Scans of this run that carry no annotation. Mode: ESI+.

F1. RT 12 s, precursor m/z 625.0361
622.029/100
623.032/17
540.007/11
477.989/4
558.017/4
475.994/2

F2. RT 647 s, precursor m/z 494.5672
494.568/100
381.797/6
318.793/5
363.790/4

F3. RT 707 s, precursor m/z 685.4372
685.436/100
683.455/2

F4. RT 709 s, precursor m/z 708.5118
607.392/100
663.455/99
551.329/91
495.267/70
664.456/47
608.394/47
552.333/33
496.268/20
609.395/9
665.460/9
439.204/7
553.334/6
705.801/4
666.452/3
440.207/3

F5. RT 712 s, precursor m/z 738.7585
738.753/100
736.094/14
496.332/11
525.353/10
554.373/10
409.265/9
389.256/9
496.832/8
735.433/8
736.699/8
447.294/7
699.980/7
186.126/7
729.005/7
380.246/7
516.846/7
474.316/7
497.332/6
371.243/6
525.853/6
679.459/6
409.764/6
648.109/6
487.325/5

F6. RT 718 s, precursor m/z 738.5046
738.511/100
736.088/19
736.498/17
493.667/14
389.258/14
380.251/12
467.302/11
736.275/11
438.283/10
496.337/10
400.275/10
525.359/10
313.203/10
554.379/9
699.468/9
322.210/9
609.761/9
641.436/8
467.811/8
736.699/8
215.154/8

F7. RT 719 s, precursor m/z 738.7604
738.755/100
496.332/16
736.496/12
512.675/12
467.307/11
736.291/11
389.250/9
641.940/8
438.283/8
736.092/8
175.134/7
699.490/7
186.121/7
351.224/6
409.278/6
728.504/6
447.300/6
613.413/6
641.424/6
115.075/6
398.264/5
215.152/5
609.419/5
725.468/5
525.354/5
736.701/5
735.880/5

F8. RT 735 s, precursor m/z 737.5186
175.132/100
186.125/67
734.753/66
380.249/65
525.355/63
582.376/63
438.789/58
737.508/57
735.454/51
735.501/51
680.464/50
670.462/47
117.094/46
496.840/44
409.764/42
157.122/41
496.328/41
612.410/40

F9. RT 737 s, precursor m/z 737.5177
467.306/100
525.357/93
438.281/92
438.788/74
583.391/61
641.959/60
447.300/57
554.375/56
583.886/55
409.769/54
554.871/53
157.104/48
175.132/48
244.168/48
570.702/46
389.256/43
380.246/43
496.317/43
437.283/42

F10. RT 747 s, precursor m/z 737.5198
409.263/100
438.289/100
735.452/91
117.091/82
554.374/80
473.978/73
175.133/70
380.249/70
679.467/68
496.832/66
496.326/63
554.878/59
525.862/58
389.255/53
467.313/51
313.200/50
734.983/47
505.336/46
735.890/46
670.965/45
525.347/44
735.243/44
273.192/42
233.173/41
641.437/41
400.262/41
409.773/41
215.146/40

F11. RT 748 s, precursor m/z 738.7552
738.754/100
736.084/13
409.266/9
736.288/8
525.344/7
322.205/7
438.288/7
351.220/6
512.678/6
583.898/6
728.498/6
380.246/6
736.484/6
473.988/6
679.460/5
735.903/5
736.691/5
505.338/5
612.916/5
371.243/5
447.292/5
554.369/5
409.767/5
670.958/4
735.482/4
389.251/4
612.410/4
583.398/4

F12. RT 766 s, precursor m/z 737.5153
496.331/100
737.506/89
380.750/80
554.373/78
734.250/72
438.290/71
525.358/70
175.134/68
467.308/68
734.001/68
313.196/66
409.267/64
117.090/63
621.422/62
735.465/59
641.941/58
435.288/58
583.388/54
583.903/53
735.889/52
215.149/52
186.123/50
493.663/50
438.798/48
612.410/46
493.329/44
99.080/43
351.224/43

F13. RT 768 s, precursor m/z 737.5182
735.891/100
409.269/86
496.328/84
641.435/77
438.286/74
473.979/70
99.081/69
571.045/69
389.257/69
734.255/64
380.246/57
733.999/55
467.311/54
670.459/54
497.334/53
583.395/51
545.370/49
609.409/48
699.984/48
408.255/47
735.511/47
448.302/46
331.204/45
415.938/45
727.486/45
322.200/44
735.447/44
117.088/42

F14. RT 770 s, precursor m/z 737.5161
735.890/100
737.512/94
734.486/57
525.341/51
505.343/46
409.267/45
351.223/44
99.080/43
525.870/42
583.890/41
438.286/40
371.240/39
389.256/37
725.484/37
415.936/37
735.467/35
583.390/34
409.779/33
733.992/33
157.118/32
513.003/31
733.740/31
621.388/31
554.368/30
612.386/29
679.452/29
467.814/29
545.367/28

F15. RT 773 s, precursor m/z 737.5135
734.246/100
734.004/96
454.970/83
447.297/81
409.272/72
117.090/68
728.490/68
438.287/60
467.304/54
389.257/51
438.784/50
474.323/49
734.495/48
612.411/47
555.380/45
380.240/44
467.807/44
554.369/44
377.236/40
641.438/39
273.184/39
524.342/38
496.342/38
473.972/37
735.450/36

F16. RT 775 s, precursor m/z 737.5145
737.509/100
734.003/86
735.891/69
447.289/64
351.728/55
380.244/53
554.361/50
612.909/50
554.867/49
733.751/49
525.353/48
503.317/46
505.337/45
583.394/43
734.496/42
525.846/41
454.967/40
389.255/40
273.183/39
621.406/38
699.474/38
641.435/35
438.286/35
667.430/34
371.249/34
730.104/34
409.263/33

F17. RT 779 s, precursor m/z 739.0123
739.005/100
736.492/14
736.081/12
736.285/11
496.327/9
186.124/8
737.503/7
409.264/7
380.246/7
526.350/7
525.357/6
438.291/6
554.372/6
641.437/6
467.315/6
735.894/6
447.299/5
377.245/5
389.252/5
108.089/5
670.960/5
493.329/5
612.413/5
505.335/4
512.680/4
661.783/4
157.123/4
313.195/4

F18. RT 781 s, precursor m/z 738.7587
738.759/100
736.089/16
736.290/11
438.288/10
736.693/8
380.248/7
736.486/7
728.998/7
583.385/7
735.476/6
699.979/6
389.246/5
525.855/5
371.241/5
487.322/5
736.899/4
439.294/4
496.326/4
583.898/4

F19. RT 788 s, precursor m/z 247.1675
124.087/100
148.088/24
165.112/13
125.089/8
107.061/7
150.089/3
189.119/3
83.061/3
124.051/3
149.085/3
188.118/3

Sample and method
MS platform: maXis
Method: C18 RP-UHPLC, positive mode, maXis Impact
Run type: blank
Data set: GFOP - Food - Plate8 normalLQ
Keywords: Global FoodOmics, GFOP, food, beverage, liquid, metabolome
Accession: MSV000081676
